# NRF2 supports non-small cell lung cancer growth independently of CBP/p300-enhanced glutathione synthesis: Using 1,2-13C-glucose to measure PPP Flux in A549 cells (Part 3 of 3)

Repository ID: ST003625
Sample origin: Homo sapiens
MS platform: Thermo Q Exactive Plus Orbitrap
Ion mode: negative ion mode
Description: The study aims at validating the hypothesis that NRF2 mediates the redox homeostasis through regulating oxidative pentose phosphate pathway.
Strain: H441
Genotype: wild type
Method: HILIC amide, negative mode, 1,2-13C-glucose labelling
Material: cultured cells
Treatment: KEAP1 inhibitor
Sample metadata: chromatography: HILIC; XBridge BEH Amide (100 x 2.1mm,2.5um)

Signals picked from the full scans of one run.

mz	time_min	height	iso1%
91.058	3.56	7.5e5	-
299.089	3.56	3.3e5	-
292.987	3.57	3.9e5	-
454.111	3.57	3.5e5	-
145.050	3.57	1.1e6	-
248.986	3.57	2.9e5	-
125.899	3.58	1.0e6	7
92.927	3.58	5.6e5	-
272.098	3.58	1.7e6	-
297.083	3.58	4.7e5	-
180.972	3.59	4.9e5	-
215.140	3.59	3.9e5	-
132.011	3.59	3.3e5	-
212.979	3.60	1.9e6	-
111.019	3.60	1.7e6	-
244.108	3.60	1.0e6	-
337.906	3.60	8.6e5	-
225.061	3.60	7.7e5	-
143.034	3.60	7.5e5	-
248.960	3.60	5.6e5	-
271.051	3.60	4.5e5	-
146.907	3.60	4.3e5	-
215.032	3.60	2.1e6	-
217.039	3.60	1.6e6	-
115.030	3.60	1.3e6	-
73.019	3.60	7.1e5	-
89.026	3.60	6.6e5	-
219.036	3.60	5.9e5	-
217.029	3.60	5.7e5	-
131.034	3.60	4.1e5	-
253.056	3.60	4.0e5	-
197.807	3.60	4.0e5	-
160.841	3.60	2.9e5	-
242.101	3.61	1.7e6	15
212.090	3.61	3.9e5	-
119.016	3.61	3.2e5	-
91.938	3.61	3.1e5	-
307.112	3.61	2.9e5	-
198.074	3.61	3.9e6	7
71.013	3.61	1.8e6	9
161.045	3.61	1.1e6	10
310.151	3.61	1.1e6	22
312.158	3.61	9.8e5	-
163.051	3.61	9.7e5	-
91.027	3.61	6.3e5	-
145.041	3.61	6.2e5	-
283.164	3.61	3.4e5	-
266.062	3.61	3.1e5	-
330.964	3.61	2.9e5	-
248.962	3.62	5.5e5	-
89.940	3.62	5.0e5	-
227.068	3.62	4.9e5	-
316.948	3.62	3.3e5	-
119.034	3.62	1.3e6	11
101.023	3.62	1.0e6	-
60.016	3.62	3.6e5	-
266.088	3.62	3.1e5	-
168.988	3.63	4.3e6	-
286.091	3.63	3.0e6	12
330.117	3.63	1.2e6	16
332.124	3.63	8.8e5	14
103.030	3.63	4.8e5	-
354.078	3.63	3.7e5	-
83.024	3.63	3.4e5	-
300.106	3.63	3.0e5	-
91.002	3.63	1.0e6	-
400.173	3.63	7.5e5	16
398.167	3.63	7.1e5	25
125.023	3.63	5.4e5	-
254.080	3.63	5.4e5	-
146.081	3.63	5.0e5	-
88.039	3.64	1.9e6	-
71.013	3.64	1.7e6	-
289.102	3.64	1.6e6	18
111.019	3.65	2.0e6	10
135.067	3.65	1.2e6	-
198.038	3.65	7.1e5	-
302.065	3.65	4.2e5	-
91.049	3.65	4.2e5	-
242.064	3.65	3.2e5	-
244.071	3.65	3.1e5	-
132.057	3.65	2.2e6	10
130.930	3.65	8.1e5	-
264.934	3.65	3.8e5	-
132.928	3.65	3.6e5	-
88.039	3.65	2.3e6	6
135.067	3.65	1.2e6	-
186.113	3.65	6.2e5	-
91.002	3.66	9.2e5	-
174.992	3.66	8.3e5	-
214.012	3.66	7.1e5	-
364.870	3.67	1.3e6	-
307.112	3.67	1.2e6	17
172.985	3.67	1.1e6	8
448.831	3.67	5.7e5	10
532.793	3.67	4.3e5	-
366.868	3.67	3.0e5	-
380.844	3.67	5.0e6	7
464.805	3.67	2.1e6	9
280.908	3.67	1.8e6	5
548.767	3.67	1.2e6	10
196.946	3.67	8.7e5	-
632.728	3.67	4.3e5	-
389.058	3.67	4.2e5	19
546.808	3.67	3.7e5	-
212.920	3.68	4.0e6	4
462.847	3.68	4.8e5	-
208.028	3.68	3.8e5	-
394.859	3.68	4.9e6	7
478.821	3.68	2.3e6	9
562.782	3.68	1.2e6	10
378.886	3.68	9.9e5	7
646.744	3.68	6.0e5	-
660.760	3.68	4.2e5	-
492.837	3.69	1.3e6	11
576.798	3.69	1.1e6	12
294.924	3.69	1.1e6	5
118.930	3.69	7.5e5	-
214.048	3.69	6.4e5	14
476.862	3.69	3.3e5	-
560.824	3.69	3.0e5	-
408.875	3.69	3.1e6	9
590.814	3.69	5.6e5	-
592.812	3.69	3.2e5	-
226.936	3.70	2.5e6	6
506.852	3.70	9.7e5	-
392.901	3.70	8.5e5	-
210.962	3.70	6.6e5	-
508.850	3.70	3.8e5	-
422.891	3.70	2.5e6	10
114.935	3.70	7.0e5	-
604.830	3.70	3.5e5	-
490.878	3.70	3.1e5	-
160.061	3.71	2.7e6	8
406.917	3.71	9.0e5	11
217.119	3.71	8.6e5	-
520.868	3.71	7.6e5	-
258.039	3.71	3.0e5	-
522.866	3.71	2.9e5	-
240.952	3.71	2.0e6	-
308.940	3.71	1.3e6	8
224.978	3.71	8.6e5	-
129.055	3.71	4.8e5	-
309.113	3.71	4.6e5	-
504.894	3.71	4.1e5	-
189.007	3.71	3.1e5	-
60.016	3.72	3.6e6	-
152.995	3.72	1.4e6	-
212.023	3.72	1.4e6	9
214.030	3.72	9.8e5	-
187.001	3.72	4.7e5	-
171.965	3.72	3.1e5	-
148.051	3.72	2.0e6	-
88.003	3.72	1.3e6	-
222.098	3.72	7.9e5	9
116.927	3.72	6.8e5	-
213.008	3.72	4.9e5	-
215.014	3.72	3.6e5	-
214.011	3.72	3.5e5	-
156.983	3.72	3.1e5	-
185.980	3.72	3.0e5	-
157.011	3.72	2.9e5	-
75.008	3.72	1.3e6	-
114.935	3.72	1.1e6	-
212.004	3.72	7.0e5	-
211.001	3.72	3.9e5	-
230.007	3.73	2.0e6	10
244.023	3.73	1.8e6	10
116.034	3.73	1.7e6	6
98.024	3.73	9.8e5	-
228.064	3.73	3.5e5	-
61.017	3.73	2.0e6	-
119.034	3.73	9.4e5	11
228.049	3.73	9.4e5	-
74.023	3.73	9.3e5	-
331.055	3.73	7.4e5	-
214.033	3.73	7.3e5	-
113.023	3.73	6.5e5	-
121.041	3.73	5.6e5	-
333.053	3.73	4.7e5	-
112.050	3.73	4.4e5	-
104.034	3.73	4.1e5	-
156.928	3.73	3.6e5	-
114.055	3.74	3.6e5	-
328.107	3.74	3.6e5	-
330.114	3.74	3.3e5	-
185.118	3.74	2.9e5	-
65.013	3.75	1.8e6	-
232.005	3.75	2.1e6	5
246.021	3.75	2.0e6	11
320.092	3.76	1.1e6	18
216.031	3.76	6.9e5	9
230.047	3.76	8.3e5	11
61.017	3.77	2.6e6	4
267.025	3.77	5.9e5	-
380.976	3.77	4.6e5	-
142.918	3.77	3.9e5	-
297.015	3.78	3.9e6	8
282.999	3.78	2.8e6	8
281.041	3.78	8.6e5	8
394.992	3.78	4.0e5	-
114.935	3.78	1.3e6	-
478.953	3.78	2.9e5	-
130.041	3.79	1.9e6	-
156.925	3.80	6.8e5	-
196.022	3.80	1.3e6	-
211.996	3.81	4.6e6	8
210.038	3.81	2.5e6	8
295.034	3.81	1.8e6	11
407.951	3.81	5.2e5	-
323.989	3.81	4.6e5	-
256.023	3.81	3.3e5	-
421.967	3.81	6.5e5	-
139.974	3.81	4.0e5	-
505.928	3.81	3.2e5	-
132.048	3.81	3.1e5	-
338.929	3.82	4.8e6	10
436.906	3.82	2.4e6	10
322.955	3.82	1.2e6	-
434.948	3.82	8.8e5	-
534.883	3.82	7.4e5	-
242.950	3.82	4.0e5	-
142.920	3.82	3.5e5	-
254.968	3.83	3.5e6	7
450.922	3.83	2.3e6	14
336.971	3.83	1.5e6	11
238.994	3.83	1.2e6	11
420.933	3.83	1.0e6	-
548.899	3.83	6.3e5	-
518.909	3.83	4.1e5	-
132.945	3.83	3.9e5	-
143.030	3.83	3.5e5	-
532.925	3.83	3.2e5	-
166.028	3.83	4.3e5	-
417.939	3.84	1.8e6	-
403.923	3.84	1.4e6	-
501.900	3.84	6.3e5	-
515.915	3.84	6.0e5	-
265.075	3.84	5.5e5	-
227.077	3.84	4.4e5	-
269.249	3.84	3.6e5	-
130.930	3.84	2.9e5	-
134.046	3.84	3.9e6	-
114.935	3.84	1.6e6	-
291.006	3.84	9.8e5	-
229.084	3.84	7.4e5	-
119.016	3.84	6.7e5	-
251.995	3.84	5.3e5	-
303.987	3.84	3.9e5	-
163.060	3.84	3.9e5	-
389.907	3.84	3.8e5	-
401.965	3.84	2.9e5	-
153.066	3.85	1.3e6	-
155.073	3.85	1.3e6	-
146.081	3.85	1.0e6	-
273.110	3.85	7.3e5	-
320.092	3.85	7.2e5	-
312.121	3.85	6.0e5	-
197.939	3.85	3.5e5	-
121.028	3.85	3.3e5	-
325.311	3.85	2.9e5	-
308.093	3.85	4.2e6	-
306.086	3.85	4.1e6	-
433.974	3.85	5.5e5	-
106.980	3.85	1.2e6	-
558.989	3.85	3.1e5	-
537.007	3.86	4.4e6	14
449.949	3.86	4.3e6	10
574.963	3.86	3.6e6	11
499.052	3.86	2.9e6	-
612.919	3.86	1.4e6	-
212.979	3.86	1.1e6	-
614.916	3.86	7.1e5	-
662.022	3.86	6.5e5	-
624.066	3.86	5.8e5	-
123.009	3.86	5.7e5	-
250.020	3.86	5.5e5	-
123.006	3.86	5.2e5	-
596.946	3.86	4.1e5	-
95.980	3.86	3.5e5	-
374.037	3.86	3.1e5	-
81.952	3.86	1.2e6	-
699.978	3.86	5.6e5	-
411.993	3.86	5.2e5	-
128.006	3.86	4.3e5	-
126.048	3.86	3.8e5	-
171.102	3.86	3.7e5	-
125.003	3.87	4.4e6	11
304.071	3.87	2.0e6	-
273.000	3.87	5.4e5	-
501.047	3.87	3.6e5	-
368.981	3.87	3.6e5	-
287.982	3.87	3.6e6	16
311.115	3.87	3.5e6	-
362.137	3.87	1.1e6	-
367.174	3.87	6.3e5	-
117.048	3.87	6.2e5	-
94.979	3.87	4.2e5	-
298.142	3.88	4.9e6	-
179.055	3.88	3.9e6	6
303.179	3.88	3.4e6	-
119.034	3.88	2.6e6	-
482.932	3.88	1.8e6	-
384.955	3.88	1.8e6	-
296.135	3.88	1.6e6	-
547.926	3.88	1.6e6	-
468.916	3.88	1.3e6	-
191.994	3.88	1.3e6	-
300.158	3.88	1.1e6	-
103.030	3.88	1.1e6	-
343.037	3.88	1.0e6	-
161.045	3.88	8.6e5	-
370.939	3.88	8.3e5	-
533.910	3.88	6.8e5	-
298.150	3.88	6.2e5	-
187.072	3.88	6.1e5	-
143.034	3.88	6.1e5	-
484.930	3.88	5.6e5	-
239.077	3.88	4.9e5	-
386.952	3.88	4.4e5	-
115.030	3.88	3.8e6	-
279.042	3.88	3.0e6	-
206.010	3.88	2.8e6	-
163.051	3.88	2.1e6	-
117.048	3.88	2.0e6	13
71.013	3.88	2.0e6	-
185.093	3.88	1.6e6	-
232.105	3.88	1.4e6	-
73.019	3.88	1.3e6	-
145.041	3.88	1.3e6	-
113.023	3.88	1.1e6	-
91.036	3.88	1.1e6	-
92.042	3.88	1.1e6	-
227.068	3.88	1.0e6	-
93.048	3.88	9.8e5	-
305.946	3.88	9.1e5	-
246.121	3.88	8.0e5	-
198.074	3.88	8.0e5	-
60.019	3.88	7.1e5	-
95.980	3.88	6.5e5	-
265.066	3.88	6.4e5	-
121.041	3.88	6.3e5	-
241.084	3.88	5.8e5	-
566.893	3.88	5.5e5	-
580.909	3.88	5.5e5	-
225.061	3.88	5.4e5	-
166.076	3.88	5.3e5	-
645.903	3.88	4.9e5	-
303.988	3.88	4.5e5	-
86.032	3.88	4.2e5	-
121.028	3.88	3.9e5	-
417.939	3.89	2.9e6	11
114.055	3.89	2.7e6	-
319.961	3.89	1.7e6	-
403.923	3.89	1.6e6	-
167.082	3.89	9.3e5	-
501.900	3.89	9.1e5	-
157.052	3.89	8.6e5	-
73.025	3.89	8.2e5	-
116.933	3.89	6.8e5	-
72.019	3.89	6.0e5	-
105.048	3.89	5.4e5	-
517.913	3.89	5.2e5	-
74.031	3.89	4.9e5	-
389.907	3.89	4.8e5	-
405.921	3.89	3.9e5	-
131.034	3.89	3.7e5	-
214.048	3.89	3.3e6	-
278.044	3.89	1.6e6	-
515.916	3.89	1.4e6	-
200.032	3.89	1.2e6	-
61.025	3.89	1.0e6	-
156.982	3.89	9.7e5	-
104.042	3.89	5.1e5	-
142.968	3.89	4.2e5	-
599.877	3.89	3.7e5	-
85.028	3.89	3.7e5	-
613.893	3.89	3.5e5	-
216.046	3.89	3.1e5	-
503.899	3.89	3.0e5	-
264.028	3.90	8.2e5	-
218.022	3.90	7.1e5	-
277.027	3.90	3.8e5	-
91.030	3.91	5.1e6	-
410.003	3.91	3.4e5	-
196.058	3.92	8.8e5	-
408.991	3.92	4.1e5	-
477.933	3.92	3.3e5	-
409.984	3.92	6.0e5	-
295.994	3.92	4.3e5	-
182.043	3.92	3.3e5	-
310.010	3.92	1.4e6	12
393.971	3.92	1.3e6	17
491.949	3.92	9.8e5	15
267.075	3.92	6.8e5	-
376.021	3.92	3.2e5	-
407.987	3.93	3.1e6	-
156.983	3.93	2.0e6	-
505.964	3.93	1.9e6	17
118.930	3.93	3.5e5	-
